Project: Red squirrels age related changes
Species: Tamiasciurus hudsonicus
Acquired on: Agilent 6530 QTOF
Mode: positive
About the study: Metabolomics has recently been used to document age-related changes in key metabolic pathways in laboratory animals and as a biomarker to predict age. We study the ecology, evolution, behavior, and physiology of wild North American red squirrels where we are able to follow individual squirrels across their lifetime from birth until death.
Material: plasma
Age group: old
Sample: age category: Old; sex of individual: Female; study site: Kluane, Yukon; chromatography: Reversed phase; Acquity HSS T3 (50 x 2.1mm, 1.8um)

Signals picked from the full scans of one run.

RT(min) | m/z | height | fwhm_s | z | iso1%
22.97 | 880.566 | 5.0e4 | 18 | 1 | 46
22.97 | 870.552 | 4.4e4 | 19 | 1 | 50
22.97 | 826.524 | 2.4e4 | 7 | 1 | 49
22.98 | 806.554 | 2.0e5 | 4 | 1 | 46
22.98 | 812.542 | 1.5e5 | 8 | 1 | 47
22.99 | 552.402 | 1.0e5 | 3 | 1 | 29
22.99 | 574.384 | 4.4e4 | 3 | 1 | 33
22.99 | 844.543 | 2.2e4 | 4 | - | -
22.99 | 848.564 | 3.2e4 | 22 | - | -
23.01 | 293.248 | 7.7e4 | 3 | 1 | 19
23.01 | 882.576 | 3.0e4 | 18 | 1 | 51
23.01 | 714.469 | 2.0e4 | 6 | 1 | 46
23.02 | 804.540 | 2.2e4 | 7 | 1 | 49
23.03 | 832.567 | 8.8e4 | 7 | 1 | 47
23.05 | 790.558 | 1.5e5 | 5 | 1 | 44
23.05 | 728.486 | 4.1e4 | 3 | 1 | 45
23.05 | 786.529 | 3.3e4 | 5 | 1 | 48
23.05 | 750.471 | 2.6e4 | 4 | 1 | 41
23.05 | 808.523 | 2.3e4 | 5 | 1 | 48
23.05 | 888.580 | 2.2e4 | 8 | 1 | 53
23.08 | 850.603 | 2.8e4 | 8 | 1 | 54
23.09 | 788.545 | 2.6e5 | 5 | 1 | 45
23.09 | 896.563 | 5.9e4 | 20 | 1 | 52
23.09 | 875.582 | 5.0e4 | 18 | 1 | 59
23.09 | 881.575 | 2.2e4 | 9 | - | -
23.09 | 413.749 | 1.9e4 | 5 | 2 | 49
23.14 | 814.560 | 2.5e5 | 6 | 1 | 48
23.14 | 836.544 | 1.2e5 | 6 | 1 | 50
23.14 | 819.586 | 2.1e4 | 3 | - | -
23.14 | 798.562 | 5.2e4 | 4 | 1 | 47
23.14 | 820.558 | 3.3e4 | 8 | - | -
23.14 | 367.336 | 3.1e4 | 6 | 1 | 31
23.14 | 385.347 | 2.0e4 | 6 | 1 | 30
23.15 | 856.570 | 1.6e5 | 11 | 1 | 49
23.15 | 878.554 | 7.7e4 | 8 | 1 | 51
23.16 | 393.299 | 2.6e5 | 3 | 1 | 22
23.16 | 371.317 | 6.8e4 | 3 | 1 | 24
23.16 | 763.606 | 2.6e4 | 2 | - | -
23.17 | 319.264 | 9.0e4 | 3 | 1 | 23
23.17 | 341.246 | 2.2e4 | 3 | 1 | 25
23.19 | 810.528 | 1.2e5 | 4 | 1 | 46
23.19 | 770.533 | 2.9e4 | 4 | - | -
23.20 | 445.329 | 2.4e4 | 3 | 1 | 30
23.20 | 295.264 | 4.5e4 | 3 | 1 | 21
23.21 | 862.561 | 3.8e4 | 6 | 1 | 54
23.22 | 834.587 | 2.2e5 | 3 | 1 | 49
23.24 | 790.562 | 6.1e5 | 4 | 1 | 46
23.24 | 812.544 | 3.3e5 | 4 | 1 | 47
23.24 | 423.253 | 2.4e4 | 3 | 1 | 30
23.25 | 772.550 | 9.7e4 | 5 | 1 | 45
23.26 | 756.554 | 4.1e4 | 5 | 1 | 46
23.26 | 770.534 | 3.5e4 | 4 | 1 | 45
23.27 | 774.566 | 1.9e5 | 4 | 1 | 44
23.27 | 796.549 | 1.2e5 | 5 | 1 | 47
23.27 | 406.757 | 2.0e4 | 4 | 2 | 54
23.30 | 338.343 | 1.0e5 | 3 | 1 | 20
23.30 | 360.324 | 2.7e4 | 3 | 1 | 25
23.30 | 339.345 | 2.5e4 | 4 | 1 | 14
23.31 | 580.434 | 2.7e4 | 4 | 1 | 35
23.32 | 836.553 | 7.2e4 | 11 | 1 | 47
23.33 | 818.589 | 2.1e5 | 6 | 1 | 45
23.33 | 401.342 | 6.9e4 | 3 | 1 | 29
23.33 | 841.577 | 6.7e4 | 6 | - | -
23.33 | 423.323 | 2.1e4 | 3 | 1 | 28
23.34 | 800.580 | 8.9e4 | 4 | 1 | 44
23.34 | 822.564 | 6.2e4 | 14 | 1 | 45
23.36 | 770.537 | 2.7e4 | 4 | 1 | 49
23.37 | 792.550 | 2.0e4 | 3 | 1 | 46
23.37 | 860.582 | 1.9e4 | 13 | 1 | 52
23.38 | 816.577 | 4.0e5 | 10 | 1 | 49
23.38 | 838.559 | 2.2e5 | 10 | 1 | 48
23.38 | 427.764 | 3.2e4 | 7 | - | -
23.39 | 804.576 | 4.9e4 | 5 | 1 | 47
23.40 | 826.569 | 3.1e4 | 3 | 1 | 52
23.41 | 772.551 | 1.9e5 | 7 | 1 | 46
23.41 | 794.533 | 9.8e4 | 7 | 1 | 45
23.45 | 864.574 | 6.2e4 | 5 | 1 | 55
23.47 | 866.588 | 3.4e4 | 7 | 1 | 43
23.48 | 844.589 | 3.1e4 | 14 | 1 | 47
23.49 | 798.565 | 1.3e5 | 7 | 1 | 48
23.49 | 820.553 | 6.6e4 | 7 | 1 | 53
23.50 | 879.739 | 2.1e4 | 13 | - | -
23.55 | 818.593 | 8.6e5 | 5 | 1 | 50
23.55 | 840.575 | 3.8e5 | 5 | 1 | 48
23.55 | 800.581 | 1.4e5 | 7 | 1 | 47
23.55 | 428.772 | 3.0e4 | 4 | 2 | 50
23.55 | 837.561 | 2.3e4 | 3 | 2 | 93
23.59 | 784.586 | 5.6e4 | 6 | 1 | 46
23.60 | 802.597 | 2.7e5 | 4 | 1 | 46
23.60 | 420.772 | 3.3e4 | 4 | 2 | 50
23.60 | 824.579 | 1.8e5 | 5 | 1 | 48
23.60 | 821.562 | 2.6e4 | 3 | - | -
23.61 | 485.361 | 4.6e4 | 4 | 1 | 32
23.61 | 445.368 | 3.5e4 | 3 | 1 | 33
23.64 | 842.592 | 2.2e5 | 5 | 1 | 50
23.64 | 864.575 | 1.7e5 | 5 | 1 | 52
23.64 | 385.347 | 2.8e4 | 4 | 1 | 30
23.64 | 425.340 | 2.3e4 | 4 | 1 | 30
23.65 | 774.566 | 2.5e4 | 6 | 1 | 47
23.65 | 848.579 | 5.2e4 | 5 | 1 | 50
23.66 | 675.545 | 3.6e4 | 4 | 1 | 39
23.66 | 796.549 | 2.9e4 | 6 | 1 | 46
23.71 | 608.466 | 3.2e4 | 4 | 1 | 35
23.73 | 798.566 | 4.7e4 | 4 | 1 | 49
23.73 | 820.558 | 4.7e4 | 4 | 1 | 47
23.74 | 844.605 | 8.0e4 | 6 | 1 | 46
23.74 | 866.588 | 6.4e4 | 10 | 1 | 51
23.74 | 850.593 | 2.5e4 | 14 | 1 | 49
23.74 | 828.605 | 2.3e4 | 13 | - | -
23.76 | 701.559 | 1.0e5 | 4 | 1 | 44
23.76 | 723.542 | 3.4e4 | 4 | 1 | 41
23.77 | 846.574 | 5.4e4 | 3 | 1 | 50
23.78 | 641.405 | 2.4e4 | 4 | 1 | 38
23.79 | 800.581 | 2.7e5 | 9 | 1 | 49
23.79 | 822.563 | 2.2e5 | 10 | 1 | 48
23.79 | 419.767 | 2.8e4 | 10 | 2 | 56
23.79 | 778.537 | 2.2e4 | 8 | 1 | 55
23.80 | 721.585 | 2.3e4 | 4 | 1 | 44
23.80 | 804.609 | 2.2e4 | 5 | 1 | 54
23.81 | 145.955 | 2.1e4 | 39 | - | -
23.82 | 877.726 | 3.9e4 | 8 | 1 | 60
23.83 | 125.986 | 7.2e4 | 21 | - | -
23.83 | 143.959 | 5.5e4 | 21 | - | -
23.83 | 184.986 | 4.6e4 | 39 | 1 | 8
23.83 | 168.982 | 3.5e4 | 21 | 1 | 18
23.83 | 879.740 | 3.1e4 | 17 | 1 | 53
23.83 | 673.503 | 2.4e4 | 4 | 1 | 47
23.84 | 84.960 | 2.9e4 | 21 | - | -
23.85 | 754.540 | 1.0e5 | 6 | 1 | 45
23.85 | 776.526 | 5.8e4 | 4 | 1 | 45
23.86 | 842.593 | 1.2e5 | 5 | 1 | 51
23.86 | 864.575 | 7.7e4 | 4 | 1 | 54
23.87 | 689.561 | 1.1e5 | 4 | 1 | 40
23.87 | 711.544 | 4.2e4 | 4 | 1 | 44
23.89 | 899.712 | 3.7e4 | 7 | 1 | 64
23.90 | 469.366 | 8.5e4 | 2 | 1 | 30
23.90 | 569.385 | 1.1e6 | 3 | 1 | 35
23.90 | 429.373 | 8.7e4 | 3 | 1 | 33
23.90 | 293.179 | 2.6e4 | 5 | 2 | 39
23.90 | 592.461 | 2.6e4 | 4 | 1 | 39
23.91 | 564.430 | 2.1e5 | 3 | 1 | 34
23.91 | 839.570 | 2.3e4 | 3 | 2 | 95
23.92 | 547.404 | 4.0e5 | 4 | 1 | 33
23.92 | 826.593 | 6.5e4 | 7 | 1 | 50
23.93 | 831.575 | 2.3e4 | 3 | 2 | 107
23.94 | 553.390 | 1.3e6 | 4 | 1 | 35
23.94 | 815.580 | 2.5e4 | 3 | 2 | 93
23.94 | 823.573 | 2.4e4 | 3 | 2 | 107
23.95 | 531.408 | 9.3e5 | 4 | 1 | 34
23.95 | 576.465 | 2.5e4 | 5 | 1 | 39
23.95 | 604.497 | 2.4e4 | 5 | 1 | 43
23.95 | 730.538 | 9.0e4 | 4 | 1 | 44
23.95 | 804.551 | 6.3e4 | 7 | 1 | 48
23.96 | 742.537 | 3.1e4 | 4 | 1 | 46
23.96 | 285.181 | 2.8e4 | 4 | 2 | 37
23.99 | 780.555 | 6.2e5 | 5 | 1 | 49
24.00 | 802.542 | 2.6e5 | 5 | 1 | 49
24.00 | 409.754 | 3.8e4 | 5 | 2 | 54
24.02 | 168.982 | 3.4e4 | 9 | - | -
24.03 | 125.986 | 6.7e4 | 8 | - | -
24.03 | 143.959 | 4.8e4 | 14 | - | -
24.03 | 184.986 | 4.0e4 | 14 | - | -
24.03 | 899.711 | 3.6e4 | 5 | 1 | 67
24.03 | 84.960 | 2.7e4 | 8 | - | -
24.03 | 824.579 | 2.0e4 | 9 | - | -
24.05 | 756.555 | 3.9e5 | 4 | 1 | 46
24.05 | 778.537 | 1.9e5 | 3 | 1 | 46
24.05 | 397.754 | 3.3e4 | 3 | 2 | 48
24.10 | 703.576 | 1.2e6 | 4 | 1 | 45
24.10 | 722.544 | 2.8e4 | 4 | 2 | 91
24.10 | 725.559 | 2.7e5 | 5 | 1 | 42
24.10 | 400.765 | 2.0e4 | 5 | 2 | 50
24.11 | 371.265 | 6.9e4 | 6 | 2 | 43
24.13 | 802.549 | 3.2e4 | 3 | 1 | 53
24.15 | 899.712 | 3.5e4 | 3 | 1 | 66
24.15 | 790.538 | 2.1e4 | 3 | 1 | 48
24.15 | 768.554 | 3.5e4 | 4 | 1 | 52
24.16 | 806.571 | 3.6e5 | 4 | 1 | 51
24.16 | 828.555 | 1.8e5 | 3 | 1 | 50
24.16 | 422.763 | 2.9e4 | 3 | 2 | 51
24.17 | 766.536 | 2.5e4 | 4 | 1 | 45
24.18 | 744.554 | 7.5e4 | 4 | 1 | 47
24.21 | 756.555 | 1.0e6 | 5 | 1 | 48
24.24 | 778.537 | 1.9e5 | 7 | 1 | 47
24.25 | 729.590 | 4.3e4 | 4 | 1 | 50
24.25 | 397.754 | 3.7e4 | 7 | 2 | 44
24.28 | 125.986 | 6.0e4 | 9 | 1 | 5
24.28 | 143.959 | 4.0e4 | 9 | - | -
24.28 | 184.985 | 3.5e4 | 9 | 1 | 8
24.28 | 899.713 | 2.9e4 | 4 | 1 | 63
24.28 | 168.982 | 2.8e4 | 10 | 1 | 16
24.28 | 84.960 | 2.4e4 | 10 | - | -
24.29 | 732.557 | 6.4e4 | 4 | 1 | 44
24.29 | 754.539 | 2.9e4 | 4 | 1 | 45
24.31 | 804.554 | 2.4e5 | 12 | 1 | 49
24.31 | 705.593 | 1.1e5 | 4 | 1 | 42
24.31 | 727.575 | 3.1e4 | 4 | 1 | 47
24.31 | 770.571 | 2.1e4 | 9 | - | -
24.32 | 410.762 | 4.5e4 | 12 | 2 | 51
24.35 | 806.571 | 2.8e5 | 4 | 1 | 48
24.35 | 828.554 | 8.8e4 | 4 | 1 | 54
24.36 | 832.586 | 9.5e4 | 4 | 1 | 51
24.36 | 717.592 | 5.2e4 | 3 | 1 | 41
24.36 | 854.568 | 3.3e4 | 4 | 1 | 54
24.38 | 830.568 | 7.3e4 | 3 | 1 | 46
24.39 | 808.587 | 2.4e5 | 4 | 1 | 51
24.40 | 782.572 | 1.3e6 | 4 | 1 | 51
24.49 | 758.571 | 1.6e6 | 7 | 1 | 48
24.50 | 780.552 | 2.5e5 | 5 | 1 | 46
24.50 | 770.569 | 5.0e4 | 4 | 1 | 48
24.50 | 777.540 | 2.0e4 | 4 | 2 | 95
24.51 | 398.762 | 4.3e4 | 4 | 2 | 45
24.52 | 792.575 | 2.3e4 | 4 | 1 | 54
24.54 | 830.568 | 1.5e5 | 4 | 1 | 50
24.54 | 423.769 | 2.9e4 | 4 | 2 | 48
24.55 | 808.586 | 6.5e5 | 4 | 1 | 50
24.60 | 784.587 | 1.6e6 | 12 | 1 | 50
24.61 | 742.560 | 2.1e4 | 6 | 1 | 46
24.62 | 803.556 | 2.1e4 | 6 | 2 | 103
24.63 | 411.770 | 4.7e4 | 7 | 2 | 50
24.65 | 143.959 | 2.4e4 | 4 | - | -
24.65 | 184.985 | 2.1e4 | 4 | 1 | 8
24.65 | 125.986 | 3.9e4 | 4 | - | -
24.68 | 731.607 | 2.4e5 | 5 | 1 | 46
24.69 | 808.586 | 3.8e5 | 4 | 1 | 48
24.69 | 830.568 | 6.9e4 | 4 | 1 | 54
24.69 | 753.588 | 5.6e4 | 5 | 1 | 53
24.70 | 806.569 | 3.5e5 | 11 | 1 | 48
24.70 | 369.353 | 1.7e5 | 5 | 1 | 28
24.70 | 766.575 | 5.7e4 | 4 | 1 | 51
24.70 | 899.711 | 4.2e4 | 4 | 1 | 62
24.70 | 856.583 | 5.0e4 | 5 | 1 | 56
24.71 | 834.602 | 3.1e5 | 5 | 1 | 53
24.72 | 768.590 | 8.7e4 | 4 | 1 | 45
24.72 | 818.568 | 5.0e4 | 5 | 1 | 51
24.73 | 796.586 | 2.9e5 | 4 | 1 | 51
24.74 | 734.571 | 1.7e5 | 4 | 1 | 44
24.74 | 756.555 | 3.2e4 | 5 | 1 | 45
24.76 | 810.602 | 4.2e5 | 5 | 1 | 50
24.76 | 832.583 | 9.5e4 | 4 | 1 | 50
24.78 | 772.586 | 3.5e5 | 4 | 1 | 48
24.78 | 794.569 | 8.0e4 | 4 | 1 | 46
24.82 | 784.586 | 1.2e6 | 6 | 1 | 50
24.84 | 807.572 | 1.1e5 | 6 | - | -
24.85 | 768.590 | 4.6e4 | 4 | 1 | 47
24.86 | 757.622 | 3.7e4 | 4 | - | -
24.86 | 758.615 | 2.1e4 | 4 | 1 | 34
24.90 | 744.591 | 4.8e4 | 5 | 1 | 49
24.90 | 760.587 | 1.2e6 | 6 | 1 | 48
24.91 | 779.560 | 2.2e4 | 4 | 2 | 93
24.92 | 782.569 | 2.8e5 | 6 | 1 | 47
24.92 | 478.330 | 1.9e4 | 6 | 1 | 26
24.93 | 399.770 | 4.7e4 | 7 | 2 | 51
24.95 | 168.982 | 2.5e4 | 8 | - | -
24.97 | 125.986 | 5.7e4 | 8 | 1 | 5
24.97 | 143.959 | 3.4e4 | 8 | - | -
24.99 | 794.605 | 1.4e5 | 4 | 1 | 51
24.99 | 816.586 | 5.5e4 | 4 | 1 | 54
24.99 | 84.960 | 2.4e4 | 8 | - | -
25.00 | 834.601 | 2.4e5 | 5 | 1 | 54
25.00 | 856.583 | 1.0e5 | 5 | 1 | 52
25.00 | 184.985 | 2.9e4 | 8 | - | -
25.02 | 745.620 | 3.4e4 | 4 | 1 | 47
25.02 | 792.581 | 2.2e4 | 4 | 1 | 57
25.03 | 808.583 | 1.2e5 | 3 | 1 | 52
25.03 | 770.605 | 5.1e4 | 4 | 1 | 50
25.03 | 798.599 | 2.5e4 | 11 | 1 | 50
25.03 | 412.777 | 2.3e4 | 3 | 2 | 55
25.05 | 424.777 | 2.5e4 | 4 | 2 | 52
25.05 | 832.585 | 1.7e5 | 4 | 1 | 52
25.07 | 810.603 | 1.3e6 | 5 | 1 | 53
25.19 | 786.603 | 1.6e6 | 8 | 1 | 50
25.20 | 744.557 | 2.4e4 | 5 | 1 | 46
25.20 | 805.573 | 2.1e4 | 6 | 2 | 89
25.22 | 808.585 | 2.6e5 | 8 | 1 | 49
25.23 | 412.778 | 4.7e4 | 8 | 2 | 49
25.23 | 832.584 | 2.6e4 | 9 | 1 | 58
25.24 | 836.616 | 7.0e4 | 6 | 1 | 52
25.25 | 858.598 | 2.3e4 | 5 | 1 | 58
25.29 | 774.601 | 6.8e4 | 6 | 1 | 48
25.30 | 796.591 | 2.9e4 | 6 | 1 | 55
25.35 | 770.607 | 7.1e4 | 5 | 1 | 51
25.35 | 792.589 | 4.1e4 | 5 | 1 | 47
25.36 | 796.615 | 1.9e4 | 7 | - | -
25.37 | 728.560 | 3.3e4 | 4 | 1 | 47
25.38 | 824.616 | 4.0e4 | 5 | 1 | 51
25.38 | 846.598 | 2.2e4 | 5 | 1 | 60
25.40 | 746.607 | 7.1e4 | 5 | 1 | 46
25.40 | 768.588 | 3.1e4 | 5 | 1 | 49
25.43 | 759.639 | 1.9e5 | 5 | 1 | 47
25.43 | 781.620 | 4.4e4 | 6 | 1 | 53
25.45 | 858.599 | 2.5e4 | 5 | 1 | 56
25.46 | 836.614 | 9.8e4 | 7 | 1 | 42
25.50 | 812.619 | 6.6e5 | 9 | 1 | 51
25.50 | 834.601 | 2.3e5 | 10 | 1 | 50
25.50 | 425.786 | 3.7e4 | 10 | 2 | 54
25.50 | 752.559 | 1.9e4 | 5 | 1 | 49
25.53 | 824.617 | 5.5e4 | 7 | 1 | 53
25.53 | 846.598 | 2.3e4 | 6 | 1 | 56
25.54 | 762.602 | 9.1e4 | 5 | 1 | 46
25.55 | 784.585 | 4.0e4 | 6 | 1 | 49
25.60 | 800.618 | 1.8e5 | 6 | 1 | 49
25.60 | 728.560 | 2.2e4 | 5 | 1 | 46
25.61 | 822.602 | 1.0e5 | 5 | 1 | 48
25.66 | 639.497 | 4.0e4 | 4 | 1 | 43
25.66 | 818.604 | 8.3e4 | 4 | 1 | 51
25.67 | 796.622 | 1.4e5 | 5 | 1 | 50
25.70 | 754.575 | 2.5e4 | 5 | 1 | 50
25.70 | 785.652 | 2.3e4 | 6 | - | -
25.73 | 413.785 | 4.3e4 | 8 | 2 | 54
25.74 | 788.619 | 7.4e5 | 7 | 1 | 50
25.74 | 810.601 | 2.5e5 | 9 | 1 | 49
25.76 | 772.624 | 1.5e5 | 6 | 1 | 49
25.76 | 794.605 | 4.6e4 | 9 | 1 | 48
25.78 | 730.576 | 5.2e4 | 6 | 1 | 43
25.79 | 752.558 | 2.0e4 | 5 | 1 | 43
25.82 | 812.657 | 4.4e4 | 5 | 1 | 26
25.83 | 833.649 | 3.2e4 | 6 | 1 | 59
25.86 | 665.512 | 2.3e4 | 6 | 1 | 46
25.90 | 143.959 | 4.4e4 | 226 | - | -
25.94 | 773.650 | 3.6e4 | 7 | 1 | 46
25.96 | 615.498 | 8.7e4 | 5 | 1 | 41
26.00 | 814.634 | 1.5e5 | 15 | 1 | 50
26.00 | 836.616 | 9.5e4 | 13 | 1 | 52
26.03 | 838.631 | 4.8e4 | 8 | 1 | 49
26.03 | 860.615 | 2.4e4 | 6 | 1 | 53
26.08 | 665.512 | 2.0e4 | 7 | 1 | 48
26.16 | 701.549 | 2.4e4 | 28 | 1 | 49
26.19 | 798.638 | 2.6e4 | 6 | - | -
26.21 | 641.514 | 5.3e5 | 6 | 1 | 43
26.21 | 636.558 | 3.5e4 | 6 | 1 | 44
26.21 | 601.520 | 2.9e4 | 6 | 1 | 43
26.23 | 748.622 | 2.1e4 | 6 | 1 | 49
26.24 | 799.666 | 2.1e4 | 7 | 1 | 54
26.28 | 184.986 | 3.8e4 | 226 | - | -
26.28 | 802.634 | 2.1e4 | 9 | 1 | 51
26.34 | 168.983 | 3.7e4 | 226 | 1 | 18
26.36 | 669.560 | 2.2e4 | 15 | - | -
26.36 | 369.352 | 2.1e4 | 80 | 1 | 32
26.39 | 695.575 | 2.2e4 | 14 | - | -
26.48 | 774.638 | 3.4e4 | 8 | 1 | 53
26.50 | 787.670 | 1.7e5 | 7 | 1 | 51
26.50 | 809.651 | 8.6e4 | 6 | 1 | 50
26.60 | 790.635 | 2.8e4 | 8 | 1 | 51
26.63 | 813.686 | 1.4e5 | 7 | 1 | 50
26.63 | 835.668 | 5.4e4 | 6 | 1 | 52
26.63 | 667.529 | 2.0e4 | 10 | 1 | 45
26.76 | 894.753 | 2.2e4 | 40 | 1 | 60
26.76 | 899.713 | 1.5e5 | 42 | 1 | 61
26.77 | 902.743 | 2.0e4 | 43 | - | -
26.79 | 617.514 | 9.0e4 | 6 | 1 | 41
26.82 | 816.650 | 2.4e4 | 13 | 1 | 52
27.03 | 703.566 | 4.4e4 | 18 | 1 | 50
27.10 | 643.530 | 2.6e5 | 7 | 1 | 42
27.11 | 603.536 | 2.4e4 | 7 | 1 | 43
27.17 | 801.687 | 9.3e4 | 9 | 1 | 51
27.18 | 823.668 | 2.4e4 | 7 | 1 | 51
27.39 | 907.772 | 5.2e4 | 137 | 1 | 63
27.45 | 842.665 | 2.1e4 | 9 | 1 | 56
27.60 | 644.597 | 2.4e4 | 7 | 1 | 46
27.97 | 837.684 | 3.0e4 | 7 | 1 | 52
27.98 | 815.703 | 1.0e5 | 11 | 1 | 52
28.22 | 898.787 | 2.6e4 | 74 | - | -
28.22 | 904.749 | 1.2e5 | 73 | - | -
28.27 | 701.550 | 2.7e4 | 21 | 1 | 49
28.32 | 903.746 | 2.0e5 | 74 | - | -
28.78 | 84.960 | 3.9e4 | 195 | 1 | 2
28.96 | 904.992 | 5.4e4 | 19 | - | -
28.96 | 901.043 | 2.4e4 | 35 | - | -
28.97 | 905.759 | 1.9e5 | 49 | 1 | 59
28.97 | 907.007 | 1.1e5 | 35 | 1 | 43
29.02 | 906.003 | 1.9e5 | 35 | - | -
29.12 | 185.001 | 3.0e4 | 35 | - | -
29.14 | 143.964 | 3.3e4 | 35 | - | -
29.27 | 926.986 | 4.4e4 | 37 | - | -
29.27 | 168.994 | 2.8e4 | 35 | - | -
29.32 | 925.980 | 6.6e4 | 35 | - | -
29.54 | 184.986 | 2.7e4 | 3 | 1 | 8
29.54 | 168.983 | 2.6e4 | 3 | - | -
29.55 | 925.730 | 5.5e4 | 3 | - | -
29.56 | 143.959 | 3.1e4 | 3 | - | -
29.62 | 143.960 | 2.9e4 | 3 | - | -
29.63 | 84.960 | 3.8e4 | 3 | - | -
29.63 | 168.983 | 2.6e4 | 3 | - | -
29.66 | 907.009 | 7.9e4 | 5 | - | -
29.67 | 925.981 | 5.0e4 | 5 | - | -
29.68 | 185.001 | 2.8e4 | 5 | - | -
29.96 | 907.766 | 2.2e4 | 3 | - | -
